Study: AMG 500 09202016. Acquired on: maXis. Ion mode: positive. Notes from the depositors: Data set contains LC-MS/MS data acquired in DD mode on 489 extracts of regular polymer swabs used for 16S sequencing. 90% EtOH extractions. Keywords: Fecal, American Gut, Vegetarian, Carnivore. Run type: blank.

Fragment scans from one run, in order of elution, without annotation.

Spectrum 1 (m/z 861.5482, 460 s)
# Mass,intensity
163.113,100.0
471.235,52.2
527.305,42.1
581.240,18.3
415.177,17.6
259.172,14.7
528.303,14.0
87.045,13.8
731.406,13.3
472.239,12.1
637.312,12.1
365.202,11.5
582.246,11.1
563.226,10.5
732.418,10.4
675.341,10.2
147.080,9.6
220.177,8.7
149.062,8.4
219.176,8.4
323.189,7.9
164.116,7.7
267.121,7.7
150.062,7.6
676.355,7.2
693.367,7.2
203.142,7.1
638.299,6.7

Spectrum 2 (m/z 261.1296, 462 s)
# Mass,intensity
261.130,100.0
89.058,7.6
139.097,7.3
259.117,2.5

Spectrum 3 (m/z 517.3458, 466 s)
# Mass,intensity
251.046,100.0
363.171,81.0
419.245,62.6
475.295,36.7
307.110,33.2
252.051,30.2
420.237,21.1
476.299,20.9
515.358,19.2
335.177,11.0
364.180,9.0
437.246,8.7
133.082,7.6
420.208,7.4
157.121,7.3
117.065,6.7
301.065,6.7
290.282,5.9
175.009,5.7
178.951,5.3
381.932,5.3
147.116,5.1
323.108,5.1
97.091,4.6
260.205,4.6
404.201,4.6
133.032,4.4
325.294,4.4

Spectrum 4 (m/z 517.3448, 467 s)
# Mass,intensity
251.047,100.0
419.236,93.6
363.171,93.0
475.292,46.5
307.110,41.8
515.326,27.5
420.229,17.8
517.343,15.2
137.062,14.9
475.208,13.5
123.119,11.7
387.307,11.4
98.979,10.8
151.031,10.8
153.057,10.5
185.157,9.9
124.085,9.6
129.055,9.1
325.117,8.8
233.035,8.5
469.336,8.5
152.063,8.2
364.170,7.3
89.005,5.8
309.113,5.0
182.056,4.7
515.207,4.7
515.761,4.7

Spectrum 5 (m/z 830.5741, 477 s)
# Mass,intensity
830.575,100.0
770.554,14.3
828.557,13.7
288.160,12.1
334.163,11.7
242.153,10.3
270.147,9.0
260.163,8.9
658.433,8.3
598.407,7.0
316.149,6.6
718.453,5.4
710.531,5.2
306.174,5.1
659.433,4.9
656.412,4.6
117.089,4.3
335.167,4.0
433.234,3.9
374.155,3.4
486.284,3.4
600.420,3.1
243.159,3.1
546.304,3.1
233.153,2.8
353.174,2.8
575.360,2.7
771.562,2.7

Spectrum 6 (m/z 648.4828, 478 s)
# Mass,intensity
648.485,100.0
378.225,30.9
286.146,29.5
406.217,26.8
190.122,21.4
188.111,16.2
304.156,14.2
246.119,10.4
276.167,9.0
245.117,7.1
518.337,7.0
462.276,6.6
226.120,6.5
258.153,6.4
407.224,5.9
490.355,5.9
227.106,5.7
176.110,5.6
322.165,5.4
180.173,5.2
217.121,5.2
646.435,5.1
171.114,5.0
175.115,5.0
185.094,5.0
342.208,5.0
294.123,4.8
536.357,4.7

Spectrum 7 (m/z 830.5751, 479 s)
# Mass,intensity
830.574,100.0
828.562,14.3
770.551,7.4
242.153,6.6
334.161,6.4
658.431,6.1
306.168,4.3
288.159,4.1
827.604,3.8
352.176,3.8
260.162,3.5
316.153,3.3
598.409,3.2
433.237,3.0
486.284,2.9
772.554,2.6
771.548,2.6
335.168,2.5
515.330,2.5
718.448,2.4
710.529,2.4
289.163,2.3
826.602,2.1
415.221,2.0
355.142,1.9
339.109,1.9
305.176,1.8
768.528,1.7

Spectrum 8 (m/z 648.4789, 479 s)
# Mass,intensity
648.483,100.0
378.233,28.4
286.144,27.1
190.121,20.1
188.107,15.6
490.354,15.4
304.153,13.2
406.223,13.0
161.084,9.9
350.164,8.7
258.148,8.3
189.128,8.1
218.121,6.6
199.112,6.4
491.353,6.3
276.159,6.1
518.341,6.0
217.120,5.9
147.080,5.8
337.216,5.8
379.235,5.8
305.153,5.6
287.151,5.5
203.108,5.4
322.159,5.4
148.117,5.3
186.091,5.2
246.122,5.1

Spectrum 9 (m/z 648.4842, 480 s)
# Mass,intensity
648.485,100.0
322.164,22.1
286.149,17.9
190.127,14.4
350.165,10.7
379.231,10.6
304.158,10.2
490.344,10.0
406.218,9.9
462.285,9.8
434.289,9.1
518.343,8.0
378.224,7.6
323.172,6.9
245.114,6.3
188.106,6.2
149.095,6.0
491.352,5.8
574.416,5.8
236.139,5.7
168.074,5.5
226.124,5.5
233.078,5.4
276.158,5.3
189.131,5.2
227.102,5.0
171.120,4.8
268.134,4.8

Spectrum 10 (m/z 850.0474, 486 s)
# Mass,intensity
808.001,100.0
809.005,21.3
675.985,18.6
245.936,9.5
850.047,7.4
212.914,5.3
175.132,4.8

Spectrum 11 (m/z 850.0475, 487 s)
# Mass,intensity
808.001,100.0
809.004,19.0
850.053,14.3
245.935,10.5
675.980,8.6
246.920,5.3
299.929,5.0
117.091,4.1
212.916,4.1

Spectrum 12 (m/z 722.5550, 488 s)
# Mass,intensity
308.149,100.0
326.158,30.2
309.152,13.5
262.143,10.5
234.149,10.3
663.458,9.8
306.134,9.6
188.144,9.4
244.134,9.3
251.089,9.2
438.288,8.6
216.140,7.6
151.037,6.9
280.156,6.8
269.104,6.5
439.203,6.4
205.086,5.5
512.359,4.8
290.131,4.7
288.126,4.4
327.075,4.4
383.142,4.3

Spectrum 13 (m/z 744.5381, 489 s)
# Mass,intensity
744.538,100.0
742.521,11.1
572.390,9.1
684.522,8.8
251.091,7.9
573.396,5.8
460.270,5.1
216.137,4.9
269.103,4.6
308.150,4.6
685.519,3.5
262.143,3.4
632.407,3.1
272.132,3.0
244.135,2.7
309.155,2.5
290.140,2.5
205.086,2.3
234.149,2.3
270.104,2.3
633.409,2.2
245.139,2.1
266.142,2.0
305.170,2.0
310.160,1.7
311.117,1.7
741.601,1.7
389.210,1.6

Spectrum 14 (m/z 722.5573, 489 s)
# Mass,intensity
308.148,100.0
251.092,30.0
244.134,24.1
262.147,16.6
234.147,14.6
161.057,14.0
216.138,12.9
290.135,12.8
326.158,10.9
189.127,10.5
174.127,9.7
309.153,9.6
280.159,8.5
161.092,8.4
210.076,7.5
439.200,7.5
269.096,7.2
306.133,7.0
188.146,6.9
663.450,6.4
291.143,6.4
182.077,6.2
266.140,6.0
135.082,5.5
281.154,5.4
496.271,5.4
263.144,5.0
133.063,4.7

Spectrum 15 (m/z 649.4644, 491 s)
# Mass,intensity
649.466,100.0
647.444,26.1
294.134,8.0
213.075,8.0
195.063,4.6
193.052,4.2
537.348,4.1
149.057,3.4
478.318,2.7
121.066,2.6
214.076,2.6
305.170,2.6
590.447,2.6
185.082,2.4
312.143,2.4
167.074,2.2
365.197,2.2
573.201,2.2
211.058,2.1
175.142,2.1
425.212,1.9
285.894,1.9
222.114,1.8
611.729,1.7
140.080,1.7
202.127,1.6
535.325,1.6
536.339,1.6

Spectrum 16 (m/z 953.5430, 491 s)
# Mass,intensity
163.112,100.0
563.225,71.3
619.294,36.1
675.350,29.4
731.415,25.1
107.048,21.9
564.231,21.3
729.297,19.9
676.358,18.7
732.427,15.0
730.297,14.2
620.300,13.5
205.122,13.1
415.174,11.1
149.062,11.1
164.115,8.4
117.093,8.1
785.352,6.8
848.642,6.8
527.296,5.9
416.184,5.6
471.235,5.5
147.082,5.2
949.627,5.0
83.047,5.0
267.122,4.7
950.631,4.3

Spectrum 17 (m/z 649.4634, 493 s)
# Mass,intensity
649.465,100.0
647.449,53.2
213.077,9.8
305.169,6.2
535.331,5.3
589.443,4.2
423.192,4.2
183.066,4.1
167.068,4.0
195.065,3.1
537.340,2.6
177.055,2.5
122.069,2.4
149.059,2.4
365.197,2.4
647.331,2.2

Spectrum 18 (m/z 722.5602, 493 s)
# Mass,intensity
308.148,100.0
666.530,25.4
309.151,24.7
326.162,18.6
262.144,17.6
288.122,16.6
306.133,16.6
216.138,16.4
244.136,15.0
663.452,11.5
290.136,10.6
228.087,9.3
234.148,9.1
210.074,9.0
189.130,6.8
218.149,6.7
270.096,6.7
327.165,6.5
280.151,6.2
182.085,6.0
263.146,5.3
251.095,5.2
171.117,5.1
346.180,5.1
495.266,4.7
161.131,4.7
191.112,4.7
217.126,4.7

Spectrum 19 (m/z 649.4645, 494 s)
# Mass,intensity
647.448,100.0
649.467,68.2
423.201,14.4
213.074,9.6
195.065,6.6
167.072,6.3
311.070,6.0
193.046,5.4
424.201,5.0
304.155,4.3
149.059,4.0

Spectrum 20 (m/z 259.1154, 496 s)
# Mass,intensity
259.114,100.0
200.109,6.5
179.143,5.0
159.121,4.2

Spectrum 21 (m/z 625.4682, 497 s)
# Mass,intensity
211.060,100.0
622.023,38.0
137.059,17.3
268.118,14.5
212.066,10.6
183.065,9.5
623.041,9.4
193.050,9.3
213.074,7.2
151.041,6.5
121.064,5.9
147.044,5.9
540.008,5.8
252.923,5.4
341.191,5.3
243.939,5.2
245.940,4.7
265.946,4.5
165.054,4.3
558.012,4.1

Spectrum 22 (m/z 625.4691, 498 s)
# Mass,intensity
211.060,100.0
622.035,30.9
623.038,13.3
268.118,13.0
212.065,12.5
193.048,11.8
121.064,11.4
165.055,8.2
137.060,8.1
151.038,6.8
229.069,5.9
245.935,5.9
331.954,5.9
323.184,5.3
222.109,5.2
290.923,4.2
341.199,4.1
250.111,4.0

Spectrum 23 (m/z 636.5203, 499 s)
# Mass,intensity
264.123,100.0
282.134,58.3
262.108,19.5
225.075,16.0
265.125,9.4
218.118,8.1
280.115,7.7
190.124,7.1
163.111,5.8
192.135,5.2
151.074,4.8
162.131,4.2
236.131,4.0
283.135,4.0

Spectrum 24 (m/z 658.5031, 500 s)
# Mass,intensity
658.501,100.0
434.251,11.9
656.493,11.3
546.373,6.5
547.377,3.9
322.126,3.9
225.075,3.6
416.235,2.9
179.069,2.6
439.205,2.4
495.267,2.2
87.044,1.8
327.075,1.6
213.117,1.5
377.207,1.3
601.436,1.3
203.133,1.3
295.152,1.3
353.257,1.3
347.335,1.2
86.912,1.2
284.131,1.2
121.027,1.1
325.233,1.1
178.141,1.1
435.257,1.1
440.887,1.1
656.432,1.1

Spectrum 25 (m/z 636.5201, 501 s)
# Mass,intensity
264.123,100.0
282.133,51.9
262.108,16.5
280.118,15.6
265.125,12.8
283.135,8.1
236.131,7.2
218.118,7.1
163.112,6.8
190.123,5.7
192.137,5.4
225.077,5.3

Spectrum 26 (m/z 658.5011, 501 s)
# Mass,intensity
658.502,100.0
656.489,15.1
546.377,14.8
434.252,9.3
544.374,3.9
225.078,3.7
547.380,3.1
435.252,3.0
161.062,2.9
243.085,2.7
322.127,2.5
432.237,2.4
207.065,2.2
416.246,1.9
133.066,1.9
656.621,1.8
323.126,1.6
489.313,1.5
311.295,1.5
548.379,1.3
222.155,1.1
165.096,1.0
181.083,1.0
163.066,0.9
304.117,0.9
327.072,0.9
145.059,0.9
186.127,0.9

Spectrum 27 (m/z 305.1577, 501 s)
# Mass,intensity
305.158,100.0
240.158,13.6
303.314,12.5
268.225,12.2
303.135,11.8
113.045,11.4
85.101,11.1
149.023,10.0
262.836,10.0
123.118,8.9
247.142,8.9
269.182,6.6

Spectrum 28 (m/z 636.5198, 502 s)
# Mass,intensity
264.123,100.0
282.133,45.2
280.118,25.0
262.108,17.4
265.126,16.1
190.123,11.2
192.139,9.7
220.097,8.5
225.075,7.9
163.111,7.7
236.127,6.8
150.091,6.7
283.136,5.8
113.133,5.1
263.111,4.6
238.107,4.5
218.118,4.3
243.087,4.2

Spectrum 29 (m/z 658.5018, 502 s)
# Mass,intensity
658.501,100.0
656.487,31.9
546.374,12.5
434.248,8.2
432.233,6.3
225.080,4.2
544.358,3.7
547.382,3.3
435.252,3.0
322.129,2.7
320.109,2.2
87.044,2.1
433.239,2.0
545.361,1.9
265.126,1.6
377.193,1.6
161.062,1.5
416.242,1.5
304.118,1.3

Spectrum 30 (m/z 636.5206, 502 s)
# Mass,intensity
264.123,100.0
282.135,41.9
262.108,21.1
280.117,15.0
163.113,12.5
190.123,10.4
265.125,10.2
150.090,8.8
220.097,8.6
218.116,7.1
168.101,6.8
236.130,6.0
193.087,6.0
192.139,5.9
283.139,5.1
392.244,4.1
181.123,4.1

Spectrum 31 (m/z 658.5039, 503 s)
# Mass,intensity
658.501,100.0
656.486,22.1
546.378,5.8
434.252,5.0
225.078,2.9
547.378,2.2
87.045,1.8
432.237,1.8
435.250,1.7
544.371,1.7
243.084,1.6
656.620,1.4
433.233,1.4
264.119,1.3
322.124,1.2
320.116,1.2
416.237,1.0

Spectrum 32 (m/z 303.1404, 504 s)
# Mass,intensity
303.139,100.0
301.126,20.5
255.210,10.5

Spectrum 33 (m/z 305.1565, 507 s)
# Mass,intensity
305.156,100.0
303.144,44.7
303.109,11.8
199.165,9.9
225.183,8.9
128.141,6.7
212.234,6.5
193.028,6.0

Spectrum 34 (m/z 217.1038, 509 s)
# Mass,intensity
217.104,100.0
93.045,8.0
157.095,7.6
147.099,6.2
146.083,4.8

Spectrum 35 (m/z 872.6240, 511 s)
# Mass,intensity
872.622,100.0
870.603,35.2
812.597,18.0
700.475,11.7
117.089,8.2
813.601,8.0
288.161,7.7
362.159,7.2
461.232,6.8
588.348,6.2
760.491,5.8
323.112,5.7
175.127,5.3
272.168,4.9
305.100,4.8
701.474,4.7
298.145,4.4
617.411,4.4
306.165,4.3
316.151,4.1
462.235,3.5
380.165,3.2
335.164,3.2
811.588,3.2
282.101,3.1
242.153,2.9
810.586,2.9
570.346,2.8

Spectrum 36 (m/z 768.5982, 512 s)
# Mass,intensity
554.404,100.0
210.077,80.4
164.073,40.5
238.072,38.6
610.470,38.5
555.407,32.0
350.195,28.3
424.270,27.4
192.067,26.5
480.332,24.6
322.204,18.3
368.208,18.3
768.598,15.8
638.468,14.4
396.273,14.0
182.080,13.8
136.074,12.8
611.478,12.2
612.478,10.9
666.527,10.5
294.134,9.6
369.219,8.9
556.411,8.9
165.075,8.2
351.206,8.0
87.044,7.9
284.145,7.5
367.211,7.5

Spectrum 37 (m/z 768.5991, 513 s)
# Mass,intensity
554.407,100.0
238.071,61.8
164.071,59.7
424.268,55.4
210.076,52.2
555.409,47.4
350.197,37.7
368.205,36.3
610.468,31.5
136.076,25.2
182.082,22.2
266.140,22.2
192.064,22.0
294.133,21.7
480.334,20.7
442.285,19.5
211.081,18.6
256.084,18.2
312.145,17.9
638.454,17.1
768.591,15.4
396.273,12.8
351.194,10.8
556.419,10.6
87.044,10.5
414.285,9.6
165.074,9.4
228.085,8.8

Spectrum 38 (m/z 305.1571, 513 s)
# Mass,intensity
305.155,100.0
303.140,71.9
157.086,11.9
201.115,11.3
199.170,11.0
173.131,9.7
91.056,8.7
303.308,8.7
184.112,8.4
150.944,6.8
257.224,6.8

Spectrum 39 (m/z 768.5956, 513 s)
# Mass,intensity
554.406,100.0
555.410,33.7
610.469,29.1
424.267,28.7
210.077,25.0
238.072,23.8
350.197,19.4
164.071,17.4
480.332,16.2
294.131,10.8
768.600,10.6
611.465,10.5
556.416,10.5
136.076,10.2
266.138,9.8
638.465,9.2
442.281,9.0
256.078,8.7
368.211,8.4
666.530,8.3
87.044,7.9
211.081,7.6
182.083,7.4
192.064,6.9
322.202,6.7
694.518,6.3
639.476,5.9
312.146,5.5

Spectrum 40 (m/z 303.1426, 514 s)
# Mass,intensity
303.141,100.0
301.129,18.3
184.092,11.2
207.115,10.6
138.113,8.7
286.183,8.7
300.210,8.7
256.228,8.1
181.156,7.5
301.079,7.5
258.095,7.1

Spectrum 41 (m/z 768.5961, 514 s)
# Mass,intensity
554.406,100.0
238.073,60.6
210.076,50.7
424.271,41.9
164.070,36.1
555.402,35.5
610.464,34.9
294.134,31.2
480.328,25.3
350.197,24.3
182.081,23.3
192.066,21.3
312.144,21.3
211.078,18.2
425.287,16.9
266.135,16.3
452.331,12.6
638.455,12.4
666.527,11.9
611.487,11.8
123.116,11.6
239.077,11.1
768.596,11.0
508.395,10.9
352.202,10.1
368.210,9.9
238.149,9.5
442.275,9.4

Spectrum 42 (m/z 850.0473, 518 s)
# Mass,intensity
808.001,100.0
809.004,15.1
245.937,13.9
675.975,11.1
543.962,7.6
319.932,5.7
850.053,5.5
655.974,5.4
563.969,5.1
243.940,4.9
451.951,4.9
345.216,4.5
248.913,4.4
359.948,4.4
246.923,4.1
337.950,4.1

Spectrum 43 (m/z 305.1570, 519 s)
# Mass,intensity
305.157,100.0
303.142,59.8
199.167,14.7
262.112,11.1

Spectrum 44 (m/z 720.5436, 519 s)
# Mass,intensity
720.542,100.0
234.153,26.8
278.134,15.9
390.274,11.2
608.411,10.9
609.418,9.3
280.150,8.9
260.125,8.5
383.130,7.7
384.164,7.0
252.154,6.6
232.130,6.5
496.263,6.1
242.119,5.7
496.317,5.2
205.113,5.1
203.186,4.8
250.147,4.5
439.211,4.5
187.059,4.4
717.484,4.4
436.262,4.3
495.273,4.3
279.149,4.2
282.169,4.2
296.119,4.2
99.083,4.0
176.109,3.9

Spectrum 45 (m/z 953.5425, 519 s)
# Mass,intensity
163.112,100.0
563.228,56.2
619.292,38.0
675.350,29.5
731.416,26.3
149.059,19.6
107.049,19.1
676.355,16.9
205.124,16.8
620.295,14.5
729.294,14.3
164.116,13.7
415.175,13.4
564.230,12.0
147.081,9.2
732.419,7.6
730.297,7.3
471.243,5.6
527.297,4.7
785.356,4.0

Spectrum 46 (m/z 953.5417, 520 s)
# Mass,intensity
163.111,100.0
563.228,49.9
619.288,29.9
675.355,28.2
731.421,25.8
729.292,18.6
149.059,14.8
147.081,14.2
205.122,13.3
564.231,12.8
164.117,12.5
107.049,12.3
415.179,10.9
732.417,9.4
730.293,8.1
620.294,7.9
676.351,7.8
471.237,6.7
83.049,6.7
785.359,6.4
565.237,5.1

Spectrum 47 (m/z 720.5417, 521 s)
# Mass,intensity
720.539,100.0
324.144,20.4
278.140,15.1
496.290,14.8
234.152,8.5
280.149,5.7
260.129,5.3
452.301,5.3
608.422,5.1
384.165,5.1
390.263,5.0
609.411,4.3
340.177,3.4
262.138,3.4
454.274,3.2
296.144,3.2
391.269,2.8
436.272,2.7
383.151,2.7
216.135,2.6
408.268,2.6
232.135,2.5
108.092,2.5
392.278,2.4
133.103,2.3
549.400,2.2
250.160,2.1
567.417,2.0

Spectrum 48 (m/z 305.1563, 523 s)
# Mass,intensity
303.137,100.0
305.155,89.8
225.185,15.0
244.168,13.9
107.084,13.5
149.133,12.0
145.102,11.3
150.943,7.9
93.057,7.1
183.096,6.0
200.175,5.3

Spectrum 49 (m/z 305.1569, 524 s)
# Mass,intensity
305.156,100.0
303.144,40.8
199.173,10.8
87.046,9.9
89.064,9.9
244.167,9.9
161.130,8.7
97.065,8.4
303.064,6.0
303.354,4.8

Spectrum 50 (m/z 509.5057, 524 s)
# Mass,intensity
254.248,100.0
509.509,63.6
299.307,49.2
310.313,33.6
282.276,31.2
281.291,23.0
226.216,21.2
253.261,15.7
283.281,13.7
271.247,13.2
311.308,11.9
255.254,11.0
507.491,9.1
507.520,8.8
268.860,8.6
309.328,8.4
89.063,7.9
507.329,7.9
109.106,7.7
226.154,6.6
265.253,6.0
301.307,6.0
300.304,5.9
131.084,5.7
507.432,5.7
231.210,5.5
327.245,5.5
141.161,5.3

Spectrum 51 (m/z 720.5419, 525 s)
# Mass,intensity
720.541,100.0
135.117,14.4
260.127,13.7
278.140,12.1
234.148,10.3
384.167,10.2
262.145,9.0
280.157,8.0
608.414,7.9
324.150,7.3
607.391,6.8
128.035,6.5
663.450,6.5
717.612,6.5
216.145,6.0
338.159,5.9
346.273,5.6
188.147,5.5
495.256,5.4
392.282,5.1
87.046,4.8
453.323,4.7
385.166,4.6
235.158,4.5
147.115,4.3
609.405,4.3
497.287,4.3
548.381,4.1
